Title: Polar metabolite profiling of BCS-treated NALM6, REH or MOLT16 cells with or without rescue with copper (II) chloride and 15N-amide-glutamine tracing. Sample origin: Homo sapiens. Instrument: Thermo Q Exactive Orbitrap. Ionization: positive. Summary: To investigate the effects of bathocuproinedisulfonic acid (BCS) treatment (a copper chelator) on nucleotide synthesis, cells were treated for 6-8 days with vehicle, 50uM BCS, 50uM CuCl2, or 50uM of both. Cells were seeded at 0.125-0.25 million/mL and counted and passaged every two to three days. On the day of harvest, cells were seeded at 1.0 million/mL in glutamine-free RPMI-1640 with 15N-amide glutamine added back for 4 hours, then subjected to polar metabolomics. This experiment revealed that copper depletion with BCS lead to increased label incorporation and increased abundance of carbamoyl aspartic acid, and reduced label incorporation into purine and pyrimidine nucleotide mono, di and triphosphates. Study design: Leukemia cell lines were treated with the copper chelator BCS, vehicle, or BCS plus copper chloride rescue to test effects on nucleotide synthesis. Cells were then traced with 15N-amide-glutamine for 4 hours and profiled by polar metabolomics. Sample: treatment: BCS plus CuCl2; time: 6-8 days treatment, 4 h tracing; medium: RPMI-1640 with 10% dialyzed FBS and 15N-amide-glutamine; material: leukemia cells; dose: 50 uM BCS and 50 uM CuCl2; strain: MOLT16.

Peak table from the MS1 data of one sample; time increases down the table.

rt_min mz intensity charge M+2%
0.14 228.109 6.6e4 - -
0.17 88.051 6.5e4 - -
0.19 86.073 1.3e5 - -
0.19 98.068 7.4e4 - -
0.19 98.079 6.6e4 - -
0.22 168.088 8.0e4 - -
0.22 254.124 7.1e4 - -
0.24 124.082 4.4e5 - -
0.24 286.248 6.8e4 - -
0.27 126.055 7.2e4 - -
0.29 227.104 5.8e4 - -
0.37 484.253 5.8e4 - -
0.42 130.134 7.0e4 - -
0.44 170.093 6.7e5 - -
0.44 141.077 6.7e5 - -
0.44 193.109 5.9e5 - -
0.44 99.092 5.7e5 - -
0.44 168.113 4.8e5 - -
0.44 124.051 4.5e5 - -
0.44 145.097 4.2e5 - -
0.44 142.061 4.1e5 - -
0.44 150.066 2.9e5 - -
0.44 180.088 2.8e5 - -
0.44 224.114 2.6e5 - -
0.44 210.099 2.5e5 - -
0.44 172.108 2.4e5 - -
0.44 154.117 1.8e5 - -
0.44 233.114 1.6e5 - -
0.44 127.062 1.5e5 - -
0.44 200.103 1.5e5 - -
0.44 225.098 1.4e5 - -
0.44 162.103 1.3e5 - -
0.44 143.093 1.2e5 - -
0.44 187.119 1.2e5 - -
0.44 266.124 1.2e5 - -
0.44 252.109 1.1e5 - -
0.44 200.093 1.1e5 - -
0.44 234.098 1.1e5 - -
0.44 249.109 1.1e5 - -
0.44 193.072 1.1e5 - -
0.44 236.150 1.1e5 - -
0.44 184.072 1.0e5 - -
0.44 217.108 1.0e5 - -
0.44 237.109 1.0e5 - -
0.44 164.118 9.8e4 - -
0.44 201.099 9.7e4 - -
0.44 239.114 9.7e4 - -
0.44 219.124 9.6e4 - -
0.44 235.119 9.5e4 - -
0.44 161.092 9.2e4 - -
0.44 188.103 9.1e4 - -
0.44 140.046 8.6e4 - -
0.44 171.161 8.5e4 - -
0.44 157.061 8.4e4 - -
0.44 163.062 8.2e4 - -
0.44 173.140 8.1e4 - -
0.44 273.145 8.0e4 - -
0.44 250.177 7.9e4 - -
0.44 230.175 7.5e4 - -
0.44 224.151 7.4e4 - -
0.47 302.243 6.2e4 - -
0.47 175.148 5.9e4 - -
0.49 90.091 8.3e4 - -
0.49 147.081 6.4e4 - -
0.52 166.061 9.0e4 - -
0.54 172.170 7.3e4 - -
0.57 85.079 1.1e5 - -
0.57 138.055 7.2e4 - -
0.57 137.108 6.6e4 - -
0.64 124.093 2.6e5 - -
0.69 73.076 9.0e5 - -
0.69 102.066 4.9e5 - -
0.69 131.082 4.7e5 - -
0.69 116.082 3.6e5 - -
0.69 207.124 2.8e5 - -
0.69 184.108 2.7e5 - -
0.69 205.109 2.3e5 - -
0.69 238.129 2.2e5 - -
0.69 232.119 2.1e5 - -
0.69 192.088 2.1e5 - -
0.69 177.077 2.0e5 - -
0.69 222.135 1.8e5 - -
0.69 181.072 1.8e5 - -
0.69 198.099 1.8e5 - -
0.69 180.077 1.7e5 - -
0.69 212.114 1.7e5 - -
0.69 173.082 1.5e5 - -
0.69 187.098 1.5e5 - -
0.69 180.113 1.5e5 - -
0.69 239.114 1.3e5 - -
0.69 103.050 1.3e5 - -
0.69 216.124 1.3e5 - -
0.69 215.114 1.2e5 - -
0.69 198.124 1.2e5 - -
0.69 150.078 1.2e5 - -
0.69 171.077 1.2e5 - -
0.69 214.109 1.2e5 - -
0.69 275.124 1.2e5 - -
0.69 203.093 1.1e5 - -
0.69 244.119 1.1e5 - -
0.69 252.145 1.1e5 - -
0.69 212.103 1.1e5 - -
0.69 160.108 1.0e5 - -
0.69 254.124 1.0e5 - -
0.69 168.088 9.8e4 - -
0.69 211.083 9.8e4 - -
0.69 261.145 9.3e4 - -
0.69 196.083 9.0e4 - -
0.69 249.145 8.7e4 - -
0.69 105.066 8.6e4 - -
0.69 118.061 8.3e4 - -
0.69 162.077 7.9e4 - -
0.69 143.118 6.9e4 - -
0.72 124.083 3.9e5 - -
0.72 283.174 7.2e4 - -
0.74 124.083 4.1e5 - -
0.74 235.119 8.9e4 - -
0.74 149.071 7.1e4 - -
0.74 150.086 6.4e4 - -
0.77 225.134 8.4e4 - -
0.79 190.098 9.2e4 - -
0.82 247.130 1.6e5 - -
0.82 234.135 1.4e5 - -
0.82 238.199 8.1e4 - -
0.82 236.150 6.5e4 - -
0.82 260.113 6.0e4 - -
0.84 166.117 9.0e4 - -
0.84 99.068 8.5e4 - -
0.84 142.134 6.9e4 - -
0.84 161.108 6.9e4 - -
0.84 256.130 6.0e4 - -
0.87 142.086 6.7e4 - -
0.89 237.196 4.6e5 - -
0.92 98.060 6.9e4 - -
0.97 86.073 7.0e4 - -
1.00 279.092 7.5e4 - -
1.00 159.157 5.9e4 - -
1.00 445.382 5.8e4 - -
1.02 138.055 7.5e4 - -
1.02 225.134 6.4e4 - -
1.02 315.174 6.4e4 - -
1.02 462.361 6.4e4 - -
1.02 163.148 5.9e4 - -
1.02 161.092 5.7e4 - -
1.05 153.102 9.3e4 - -
1.05 254.124 7.8e4 - -
1.05 290.268 7.5e4 - -
1.05 118.065 6.9e4 - -
1.05 175.148 6.0e4 - -
1.05 133.101 6.0e4 - -
1.07 209.140 6.7e4 - -
1.07 137.108 6.3e4 - -
1.07 163.062 6.1e4 - -
1.10 384.294 8.1e4 - -
1.15 147.067 6.2e4 - -
1.20 144.928 6.5e4 - -
1.20 216.196 6.5e4 - -
1.20 403.304 5.9e4 - -
1.22 136.087 8.3e5 - -
1.22 99.068 1.1e5 - -
1.22 302.243 9.0e4 - -
1.22 124.095 8.3e4 - -
1.22 186.149 6.8e4 - -
1.22 266.124 6.0e4 - -
1.25 194.118 8.7e4 - -
1.27 155.107 6.7e4 - -
1.30 171.077 8.6e4 - -
1.30 212.103 8.6e4 - -
1.30 251.125 8.3e4 - -
1.30 150.078 7.9e4 - -
1.30 201.099 7.8e4 - -
1.30 162.066 7.8e4 - -
1.30 362.156 7.7e4 - -
1.30 271.129 7.1e4 - -
1.30 163.076 7.1e4 - -
1.30 448.232 6.8e4 - -
1.30 127.062 6.4e4 - -
1.30 231.098 6.3e4 - -
1.30 196.083 6.1e4 - -
1.30 187.119 6.1e4 - -
1.30 156.139 6.0e4 - -
1.32 209.140 6.2e4 - -
1.35 145.134 7.4e4 - -
1.35 82.065 5.9e4 - -
1.37 86.084 4.4e5 - -
1.37 99.092 3.9e5 - -
1.37 76.039 2.6e5 - -
1.37 271.094 8.5e4 - -
1.40 126.094 9.8e4 - -
1.40 111.075 8.0e4 - -
1.40 462.361 6.5e4 - -
1.40 178.036 6.2e4 - -
1.42 400.253 6.1e4 - -
1.45 158.118 6.8e4 - -
1.45 112.039 6.8e4 - -
1.45 322.909 6.4e4 - -
1.47 304.898 7.4e4 - -
1.47 354.335 6.2e4 - -
1.52 182.191 4.1e5 - -
1.55 161.165 6.3e4 - -
1.55 206.067 6.1e4 - -
1.55 161.092 6.0e4 - -
1.57 217.108 8.8e4 - -
1.57 160.087 5.9e4 - -
1.60 254.107 6.1e4 - -
1.62 176.082 8.2e4 - -
1.62 149.071 7.9e4 - -
1.67 840.566 9.1e5 1 22
1.67 814.556 8.8e5 1 24
1.67 788.539 5.6e5 1 -
1.67 943.414 4.5e5 - -
1.67 124.082 3.5e5 - -
1.67 876.554 2.8e5 - -
1.67 577.517 2.5e5 - -
1.67 339.288 2.5e5 - -
1.67 909.542 2.4e5 - -
1.67 932.619 2.1e5 - -
1.67 605.550 2.0e5 - -
1.67 603.535 1.5e5 - -
1.67 810.523 1.5e5 - -
1.70 762.522 8.9e5 1 23
1.70 887.559 8.3e5 1 28
1.70 869.367 4.9e5 1 -
1.70 886.397 4.9e5 1 -
1.70 902.572 4.2e5 1 -
1.70 886.362 3.6e5 - -
1.70 774.536 2.5e5 1 -
1.70 85.397 2.5e5 - -
1.70 864.567 1.3e5 - -
1.72 86.950 2.9e5 - -
1.72 880.584 2.9e5 1 -
1.72 87.399 2.6e5 - -
1.72 930.603 2.2e5 - -
1.72 84.284 1.8e5 - -
1.72 625.516 1.6e5 - -
1.75 436.341 3.5e5 - -
1.75 691.309 3.3e5 - -
1.75 79.840 2.3e5 - -
1.75 646.253 2.1e5 - -
1.75 878.566 1.7e5 - -
1.77 780.583 9.3e5 1 -
1.77 818.602 9.1e5 1 -
1.77 744.551 7.8e5 1 -
1.77 885.363 7.3e5 - -
1.77 674.281 7.2e5 1 -
1.77 538.520 6.9e5 1 -
1.77 792.549 6.7e5 1 -
1.77 720.549 6.4e5 1 -
1.77 663.452 6.1e5 1 -
1.77 856.578 5.9e5 1 -
1.77 680.475 5.1e5 1 -
1.77 676.297 5.0e5 1 -
1.77 654.330 4.7e5 1 -
1.77 717.558 4.6e5 - -
1.77 89.842 3.4e5 - -
1.77 882.600 3.4e5 1 -
1.77 658.289 3.3e5 - -
1.77 672.270 3.0e5 - -
1.77 88.289 3.0e5 - -
1.77 190.050 2.9e5 - -
1.77 87.511 2.3e5 - -
1.77 80.502 2.2e5 - -
1.77 798.592 2.2e5 - -
1.77 87.175 2.2e5 - -
1.77 702.537 2.2e5 - -
1.77 90.177 2.1e5 - -
1.77 692.292 2.0e5 - -
1.77 764.552 2.0e5 - -
1.77 526.362 2.0e5 - -
1.77 89.954 1.9e5 - -
1.77 84.732 1.9e5 - -
1.77 125.000 1.7e5 - -
1.77 83.617 1.7e5 - -
1.80 84.620 8.3e5 - -
1.80 756.546 8.2e5 1 -
1.80 707.537 8.2e5 1 -
1.80 838.621 7.0e5 1 -
1.80 774.630 6.8e5 1 -
1.80 692.553 6.4e5 1 -
1.80 85.398 6.3e5 - -
1.80 86.951 5.6e5 - -
1.80 740.519 5.3e5 1 -
1.80 84.507 5.1e5 - -
1.80 87.399 5.1e5 - -
1.80 858.593 4.8e5 1 -
1.80 81.506 4.4e5 - -
1.80 90.066 4.3e5 - -
1.80 854.563 3.9e5 1 -
1.80 84.285 3.7e5 - -
1.80 466.174 3.5e5 - -
1.80 520.509 3.4e5 - -
1.80 700.568 3.2e5 - -
1.80 754.529 3.1e5 - -
1.80 738.540 3.0e5 1 -
1.80 88.513 2.9e5 - -
1.80 81.393 2.9e5 - -
1.80 85.509 2.8e5 - -
1.80 87.623 2.8e5 - -
1.80 690.537 2.8e5 - -
1.80 722.506 2.6e5 - -
1.80 536.505 2.5e5 - -
1.80 84.619 2.5e5 - -
1.80 87.063 2.4e5 - -
1.80 742.534 2.3e5 - -
1.80 81.618 2.3e5 - -
1.80 85.394 2.1e5 - -
1.80 82.955 2.1e5 - -
1.80 804.548 2.0e5 - -
1.80 79.952 1.9e5 - -
1.80 449.148 1.6e5 - -
1.80 82.951 1.5e5 - -
1.82 830.566 6.7e5 1 -
1.82 443.040 6.1e5 - -
1.82 705.580 5.5e5 - -
1.82 728.519 4.9e5 1 -
1.82 209.103 3.4e5 - -
1.82 444.032 3.1e5 - -
1.82 395.291 2.9e5 - -
1.82 256.850 2.8e5 - -
1.82 205.108 2.7e5 - -
1.82 150.027 2.6e5 - -
1.82 168.077 2.6e5 - -
1.82 742.571 2.4e5 - -
1.82 155.082 2.3e5 - -
1.82 185.104 2.2e5 - -
1.82 532.385 2.1e5 - -
1.82 547.522 2.1e5 - -
1.82 449.348 1.9e5 - -
1.82 178.098 1.8e5 - -
1.84 352.319 8.5e5 1 -
1.84 716.555 7.6e5 - -
1.84 312.325 4.5e5 - -
1.84 795.568 3.9e5 - -
1.84 123.067 3.7e5 - -
1.84 860.607 2.7e5 - -
1.84 862.620 2.6e5 - -
1.84 475.087 2.0e5 - -
1.84 232.119 1.9e5 - -
1.84 392.253 1.7e5 - -
1.87 701.553 9.3e5 1 -
1.87 138.103 9.2e5 - -
1.87 312.100 7.0e5 - -
1.87 354.335 4.8e5 - -
1.87 284.069 4.7e5 - -
1.87 124.083 4.3e5 - -
1.87 675.670 3.6e5 - -
1.87 401.340 3.2e5 - -
1.87 706.570 2.8e5 - -
1.87 460.328 2.8e5 - -
1.87 576.409 2.8e5 - -
1.87 800.610 2.2e5 - -
1.87 85.510 2.2e5 - -
1.87 740.554 1.9e5 - -
1.87 141.085 1.8e5 - -
1.87 222.135 1.7e5 - -
1.87 293.174 1.6e5 - -
1.89 184.074 8.5e5 - -
1.89 470.068 6.9e5 - -
1.89 327.007 4.6e5 - -
1.89 530.288 4.4e5 - -
1.89 295.189 4.1e5 - -
1.89 369.350 3.6e5 - -
1.89 184.070 3.0e5 - -
1.89 772.542 3.0e5 - -
1.89 689.554 2.9e5 - -
1.89 620.433 2.8e5 - -
1.89 749.614 2.5e5 - -
1.89 78.174 2.3e5 - -
1.89 255.122 2.3e5 - -
1.89 243.684 2.2e5 - -
1.89 237.112 2.2e5 - -
1.89 356.242 2.1e5 - -
1.89 731.603 2.1e5 - -
1.89 410.373 1.7e5 - -
1.89 308.278 1.4e5 - -
1.92 124.091 4.5e5 - -
1.92 704.517 4.0e5 - -
1.92 329.004 3.9e5 - -
1.92 221.117 3.2e5 - -
1.92 453.368 3.0e5 - -
1.92 166.109 2.2e5 - -
1.92 813.678 2.1e5 - -
1.92 101.035 2.0e5 - -
1.92 313.142 1.9e5 - -
1.92 870.990 1.6e5 - -
1.94 421.316 3.4e5 - -
1.94 675.537 3.3e5 - -
1.94 218.104 1.9e5 - -
1.94 179.129 1.4e5 - -
1.94 269.210 1.4e5 - -
1.97 118.065 7.1e5 - -
1.97 105.033 5.7e5 - -
1.97 361.183 3.2e5 - -
1.97 441.126 2.6e5 - -
1.97 209.117 2.5e5 - -
1.97 211.169 2.3e5 - -
1.97 437.372 2.1e5 - -
1.97 412.388 2.1e5 - -
1.97 269.138 2.0e5 - -
1.97 502.293 1.9e5 - -
